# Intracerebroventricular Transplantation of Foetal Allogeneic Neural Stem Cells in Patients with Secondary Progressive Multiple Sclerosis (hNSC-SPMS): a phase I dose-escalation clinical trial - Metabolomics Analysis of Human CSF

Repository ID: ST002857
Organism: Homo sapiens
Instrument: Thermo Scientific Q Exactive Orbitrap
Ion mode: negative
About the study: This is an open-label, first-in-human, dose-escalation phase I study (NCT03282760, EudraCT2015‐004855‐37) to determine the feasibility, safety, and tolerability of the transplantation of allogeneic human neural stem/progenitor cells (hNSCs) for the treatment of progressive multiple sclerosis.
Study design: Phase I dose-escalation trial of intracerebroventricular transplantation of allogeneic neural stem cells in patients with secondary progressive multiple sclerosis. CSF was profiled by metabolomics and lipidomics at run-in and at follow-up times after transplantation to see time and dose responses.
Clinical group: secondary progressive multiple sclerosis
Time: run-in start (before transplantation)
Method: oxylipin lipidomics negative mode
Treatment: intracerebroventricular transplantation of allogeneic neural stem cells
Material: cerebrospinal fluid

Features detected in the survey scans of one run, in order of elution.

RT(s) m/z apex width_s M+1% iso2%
395 186.041 2.1e4 24 - -
397 141.055 2.1e4 4 - -
398 200.046 2.3e4 12 - -
398 108.008 2.1e4 8 - -
399 224.031 5.9e4 3 - -
399 209.083 2.4e4 5 - -
399 265.156 2.3e4 10 - -
399 239.104 2.2e4 12 - -
399 267.135 2.0e4 4 - -
399 143.048 2.5e4 47 - -
400 172.038 2.5e4 12 - -
400 233.129 2.2e4 20 - -
400 141.030 2.1e4 14 - -
401 155.090 2.2e4 10 - -
402 201.103 2.3e4 2 - -
403 120.008 2.0e4 9 - -
403 214.062 2.4e4 17 - -
404 161.054 2.1e4 4 - -
406 212.104 2.1e4 3 - -
406 196.051 2.0e4 13 - -
406 160.062 2.1e4 11 - -
407 186.041 2.1e4 6 - -
409 136.076 2.1e4 4 - -
409 210.066 2.1e4 5 - -
410 263.152 2.3e4 6 - -
410 115.919 2.5e4 20 - -
410 215.057 2.1e4 7 - -
411 258.135 2.3e4 12 - -
411 151.061 2.2e4 6 - -
412 145.059 2.1e4 8 - -
412 162.019 2.0e4 7 - -
413 523.080 2.1e4 5 - -
414 266.151 2.2e4 2 - -
415 463.234 2.1e4 18 - -
